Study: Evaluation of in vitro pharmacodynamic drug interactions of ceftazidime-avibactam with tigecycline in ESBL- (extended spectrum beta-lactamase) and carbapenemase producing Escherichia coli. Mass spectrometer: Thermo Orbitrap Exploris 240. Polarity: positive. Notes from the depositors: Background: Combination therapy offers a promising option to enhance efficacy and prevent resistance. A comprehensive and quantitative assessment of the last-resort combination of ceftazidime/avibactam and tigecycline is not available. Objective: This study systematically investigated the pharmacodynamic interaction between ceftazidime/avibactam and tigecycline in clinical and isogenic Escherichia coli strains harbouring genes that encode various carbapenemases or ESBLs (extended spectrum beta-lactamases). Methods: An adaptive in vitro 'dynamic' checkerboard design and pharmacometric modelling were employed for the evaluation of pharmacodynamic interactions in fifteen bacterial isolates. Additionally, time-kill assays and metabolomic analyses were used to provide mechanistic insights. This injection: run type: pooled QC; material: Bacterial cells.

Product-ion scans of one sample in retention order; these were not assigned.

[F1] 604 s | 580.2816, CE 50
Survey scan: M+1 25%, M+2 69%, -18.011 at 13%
    70.065 | 100
    159.113 | 75
    188.114 | 72
    193.838 | 93
    202.770 | 86
    380.914 | 93
    530.254 | 91

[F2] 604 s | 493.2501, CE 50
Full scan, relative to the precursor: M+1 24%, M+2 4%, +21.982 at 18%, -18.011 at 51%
    64.536 | 28
    72.081 | 100
    104.667 | 28
    113.052 | 30
    150.512 | 33
    183.617 | 29
    228.405 | 100
    228.436 | 62
    262.473 | 31
    279.424 | 34
    474.996 | 29

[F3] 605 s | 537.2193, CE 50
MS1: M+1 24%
    63.758 | 16
    66.011 | 16
    77.188 | 13
    106.663 | 13
    193.621 | 16
    228.418 | 100
    340.481 | 14

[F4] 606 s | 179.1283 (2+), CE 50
    70.065 | 100
    71.068 | 5
    84.081 | 30
    86.096 | 23
    104.429 | 4
    104.948 | 4
    130.087 | 13
    147.113 | 10
    219.273 | 4
    228.423 | 62
    230.587 | 5

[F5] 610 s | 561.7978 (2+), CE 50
    127.087 | 32
    143.118 | 44
    152.556 | 21
    187.108 | 21
    207.467 | 14
    228.401 | 75
    228.433 | 100
    255.861 | 17
    424.618 | 16
    733.418 | 17
    747.133 | 17
    773.657 | 17

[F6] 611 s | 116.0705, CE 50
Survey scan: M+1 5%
    70.065 | 100
    116.071 | 19

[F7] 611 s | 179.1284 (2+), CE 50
    70.065 | 100
    84.081 | 36
    86.096 | 21
    129.102 | 6
    130.087 | 16
    147.113 | 13
    228.417 | 20

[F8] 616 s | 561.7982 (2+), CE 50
    127.087 | 18
    134.088 | 14
    143.118 | 24
    159.304 | 15
    177.998 | 15
    228.410 | 100
    295.788 | 15
    462.218 | 13
    582.991 | 15
    846.955 | 15

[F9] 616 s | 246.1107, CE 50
    70.065 | 100
    71.068 | 60

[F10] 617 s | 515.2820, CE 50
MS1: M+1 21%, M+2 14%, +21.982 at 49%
    56.050 | 13
    57.300 | 15
    70.065 | 43
    84.081 | 30
    165.564 | 16
    228.423 | 100

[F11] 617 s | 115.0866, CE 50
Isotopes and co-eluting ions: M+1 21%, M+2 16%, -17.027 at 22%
    70.065 | 100

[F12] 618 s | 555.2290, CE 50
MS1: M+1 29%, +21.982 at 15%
    70.065 | 24
    116.506 | 13
    169.192 | 11
    225.304 | 15
    228.400 | 69
    228.432 | 100
    341.607 | 12

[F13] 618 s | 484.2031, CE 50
    56.050 | 54
    70.065 | 92
    94.065 | 30
    100.877 | 29
    112.076 | 31
    153.102 | 100
    169.097 | 44
    181.097 | 32

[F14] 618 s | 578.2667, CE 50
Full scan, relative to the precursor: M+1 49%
    70.065 | 100
    94.514 | 35
    141.013 | 30
    203.351 | 31
    228.404 | 68

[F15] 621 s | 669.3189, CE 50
    86.097 | 92
    219.867 | 86
    531.814 | 89
    546.033 | 100
    553.422 | 89
    622.446 | 80

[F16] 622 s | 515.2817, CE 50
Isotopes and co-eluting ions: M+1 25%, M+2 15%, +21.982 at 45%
    70.065 | 100
    84.081 | 71
    110.072 | 34
    127.087 | 51
    129.102 | 35
    258.052 | 32
    258.145 | 49
    322.995 | 30
    409.702 | 34

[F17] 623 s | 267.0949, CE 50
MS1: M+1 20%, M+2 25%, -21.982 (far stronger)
    74.060 | 37
    138.053 | 33
    152.032 | 58
    170.042 | 100
    267.097 | 52

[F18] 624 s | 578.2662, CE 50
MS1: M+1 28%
    64.087 | 34
    70.065 | 100
    167.956 | 35
    556.880 | 36

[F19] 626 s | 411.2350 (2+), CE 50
    115.087 | 6
    127.087 | 11
    155.081 | 7
    187.109 | 7
    212.783 | 6
    228.418 | 100
    339.479 | 5
    635.371 | 6
    684.472 | 6

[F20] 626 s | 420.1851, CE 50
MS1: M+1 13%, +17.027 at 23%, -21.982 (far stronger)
    132.054 | 92
    172.988 | 82
    178.059 | 73
    240.176 | 73
    245.137 | 97
    420.182 | 100

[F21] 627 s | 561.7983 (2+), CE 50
    127.086 | 9
    143.118 | 23
    171.610 | 10
    187.107 | 12
    228.418 | 100
    292.700 | 10
    317.660 | 9
    322.205 | 9
    324.610 | 8
    931.042 | 13

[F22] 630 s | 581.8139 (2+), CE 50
    143.082 | 56
    143.117 | 36
    149.332 | 32
    171.077 | 64
    228.335 | 49
    228.386 | 97
    228.397 | 100
    228.441 | 71
    228.451 | 77
    612.308 | 69
    680.919 | 32
    725.406 | 38
    799.088 | 32
    822.446 | 35

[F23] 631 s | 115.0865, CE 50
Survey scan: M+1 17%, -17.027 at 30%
    70.065 | 100
    115.087 | 9

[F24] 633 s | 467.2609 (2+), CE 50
    110.071 | 100
    110.097 | 38
    127.123 | 25
    155.118 | 72
    156.076 | 92
    173.031 | 12
    228.409 | 69
    228.440 | 23
    262.213 | 13
    308.208 | 13
    597.468 | 14
    657.417 | 13
    818.296 | 13

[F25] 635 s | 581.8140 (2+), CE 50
    135.835 | 24
    143.082 | 66
    155.083 | 26
    168.744 | 26
    171.076 | 47
    183.149 | 23
    228.424 | 69
    555.286 | 49
    612.310 | 100
    725.382 | 28
    764.306 | 25
    795.382 | 29
    879.451 | 31

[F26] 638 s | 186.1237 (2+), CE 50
    60.056 | 5
    70.065 | 100
    71.068 | 7
    72.081 | 19
    175.119 | 11
    228.411 | 13
    274.187 | 7

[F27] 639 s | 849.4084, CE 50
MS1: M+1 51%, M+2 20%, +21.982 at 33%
    102.941 | 27
    114.055 | 43
    147.826 | 26
    171.077 | 43
    187.107 | 36
    268.130 | 35
    422.734 | 30
    454.232 | 100
    664.709 | 30
    721.350 | 90

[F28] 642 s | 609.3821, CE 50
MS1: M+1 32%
    70.065 | 96
    89.390 | 25
    228.428 | 100
    322.188 | 47

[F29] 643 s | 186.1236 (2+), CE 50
    60.056 | 5
    70.065 | 100
    72.081 | 20
    116.071 | 4
    175.119 | 13
    274.188 | 8

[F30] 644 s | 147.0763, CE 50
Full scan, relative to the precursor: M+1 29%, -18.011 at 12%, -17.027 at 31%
    44.049 | 41
    84.081 | 100
    90.673 | 11
    91.772 | 10
    129.552 | 12
    130.087 | 16

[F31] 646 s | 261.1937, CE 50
    84.081 | 100
    85.084 | 60
    129.102 | 4
    244.174 | 5

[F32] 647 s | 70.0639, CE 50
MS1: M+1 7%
    43.054 | 1
    68.049 | 1
    70.065 | 100

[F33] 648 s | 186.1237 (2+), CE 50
    60.056 | 6
    70.065 | 100
    72.081 | 18
    116.071 | 4
    175.119 | 14
    274.187 | 10

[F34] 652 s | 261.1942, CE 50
    56.049 | 4
    84.081 | 100
    85.084 | 63
    244.173 | 4

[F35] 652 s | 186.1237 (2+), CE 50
    60.056 | 6
    70.065 | 100
    72.081 | 21
    116.071 | 4
    175.119 | 14
    228.412 | 4
    274.188 | 9

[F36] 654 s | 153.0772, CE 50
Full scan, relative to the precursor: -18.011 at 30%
    55.977 | 6
    59.060 | 12
    64.011 | 8
    88.058 | 100
    106.068 | 17

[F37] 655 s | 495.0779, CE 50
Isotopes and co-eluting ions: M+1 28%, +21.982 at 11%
    70.065 | 85
    72.055 | 40
    84.044 | 100
    128.987 | 58
    130.050 | 35
    240.021 | 65
    258.029 | 80
    260.075 | 36
    288.785 | 39
    416.364 | 39

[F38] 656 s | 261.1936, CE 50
    84.081 | 100
    85.084 | 62
    129.102 | 4
    244.173 | 4

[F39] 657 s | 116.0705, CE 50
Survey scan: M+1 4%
    70.065 | 100
    116.071 | 20

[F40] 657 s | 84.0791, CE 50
    41.039 | 28
    56.049 | 100
    84.081 | 8

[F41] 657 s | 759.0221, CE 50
    96.689 | 31
    99.504 | 29
    103.057 | 34
    128.176 | 30
    171.035 | 32
    228.398 | 54
    228.430 | 100
    498.496 | 34

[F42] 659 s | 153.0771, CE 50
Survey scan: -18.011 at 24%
    46.822 | 8
    88.058 | 100
    106.068 | 12

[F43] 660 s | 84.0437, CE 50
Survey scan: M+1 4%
    41.039 | 12
    56.049 | 44
    84.044 | 100

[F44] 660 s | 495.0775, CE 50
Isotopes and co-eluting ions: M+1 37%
    53.412 | 7
    70.065 | 13
    133.498 | 8
    175.120 | 10
    228.396 | 36
    228.428 | 100
    258.431 | 8

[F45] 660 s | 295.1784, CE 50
    84.081 | 100
    85.084 | 47
    129.102 | 4

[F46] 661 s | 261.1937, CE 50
    84.081 | 100
    85.084 | 61
    244.173 | 5

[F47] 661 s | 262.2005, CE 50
    84.081 | 100
    85.084 | 47
    86.087 | 11

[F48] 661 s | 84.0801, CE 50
    41.038 | 26
    56.049 | 100
    84.081 | 32

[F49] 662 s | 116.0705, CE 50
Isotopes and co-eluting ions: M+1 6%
    70.065 | 100
    116.071 | 19

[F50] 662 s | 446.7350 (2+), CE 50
    104.053 | 28
    112.479 | 19
    127.087 | 47
    129.102 | 72
    130.069 | 23
    130.086 | 45
    131.206 | 19
    141.102 | 47
    143.082 | 29
    147.114 | 60
    155.082 | 32
    228.422 | 66
    233.102 | 22
    235.977 | 22
    240.412 | 20
    244.166 | 100
    302.336 | 21
    554.308 | 69
    586.262 | 22
    625.340 | 61

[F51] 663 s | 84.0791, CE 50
    41.038 | 28
    56.049 | 100
    84.081 | 37

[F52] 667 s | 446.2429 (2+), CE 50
    104.053 | 15
    127.087 | 38
    129.102 | 26
    130.069 | 11
    130.087 | 23
    141.103 | 21
    143.081 | 29
    147.113 | 30
    155.081 | 13
    169.097 | 11
    171.077 | 17
    175.090 | 11
    226.118 | 10
    226.155 | 11
    228.418 | 100
    244.165 | 58
    255.146 | 10
    497.282 | 13
    554.306 | 33
    625.339 | 31
    722.389 | 11
    779.416 | 9

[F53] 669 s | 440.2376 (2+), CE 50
    110.071 | 72
    127.087 | 47
    150.067 | 13
    155.082 | 22
    156.077 | 49
    228.398 | 32
    228.429 | 100

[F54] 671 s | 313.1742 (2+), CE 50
    70.065 | 100
    84.081 | 12
    86.096 | 31
    87.719 | 13
    89.779 | 11
    127.086 | 13
    228.417 | 82
    400.229 | 16
    480.536 | 12

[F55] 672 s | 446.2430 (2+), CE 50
    104.053 | 13
    105.455 | 7
    127.087 | 30
    129.103 | 27
    130.068 | 11
    130.087 | 10
    141.102 | 24
    143.082 | 25
    147.113 | 26
    155.082 | 26
    169.097 | 9
    171.077 | 18
    226.119 | 11
    228.417 | 100
    244.166 | 42
    497.285 | 10
    554.307 | 40
    625.345 | 33
    658.248 | 8
    722.389 | 14
    779.410 | 13

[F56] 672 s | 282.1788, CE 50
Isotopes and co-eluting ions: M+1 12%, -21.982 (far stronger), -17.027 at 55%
    69.929 | 40
    211.998 | 40
    265.200 | 39
    282.181 | 100

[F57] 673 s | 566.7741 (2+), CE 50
    213.519 | 52
    228.405 | 93
    228.433 | 100
    238.213 | 53
    270.598 | 65
    760.420 | 56

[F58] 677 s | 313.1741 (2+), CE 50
    70.065 | 100
    101.071 | 4
    127.087 | 10
    141.102 | 6
    155.082 | 4
    175.120 | 4
    228.414 | 11
    255.145 | 6
    329.194 | 8
    400.230 | 16

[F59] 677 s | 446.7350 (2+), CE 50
    94.486 | 11
    103.801 | 10
    127.087 | 17
    129.103 | 23
    141.103 | 14
    143.081 | 23
    147.079 | 14
    147.113 | 13
    149.715 | 14
    171.078 | 28
    228.409 | 100
    228.440 | 16
    230.333 | 11
    250.900 | 10
    487.448 | 12
    554.301 | 19
    625.342 | 33
    626.352 | 12
    644.697 | 12
    722.393 | 15
    779.558 | 14

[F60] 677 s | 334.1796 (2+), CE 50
    86.060 | 98
    124.285 | 6
    127.087 | 17
    143.082 | 25
    155.081 | 8
    171.078 | 7
    175.119 | 9
    185.593 | 6
    228.395 | 18
    228.426 | 100
    255.145 | 9
    312.167 | 8
    400.232 | 22
    497.287 | 12
    554.309 | 11

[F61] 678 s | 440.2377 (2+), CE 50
    93.395 | 19
    127.087 | 81
    143.080 | 21
    155.082 | 26
    171.077 | 23
    174.024 | 22
    182.893 | 19
    228.397 | 57
    228.430 | 100
    725.397 | 66
    797.228 | 20
    875.439 | 20

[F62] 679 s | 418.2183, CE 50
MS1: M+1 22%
    58.065 | 32
    70.065 | 100
    71.069 | 34
    84.081 | 94
    86.096 | 40
    196.014 | 37
    391.484 | 37

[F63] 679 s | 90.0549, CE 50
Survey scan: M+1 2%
    44.049 | 100
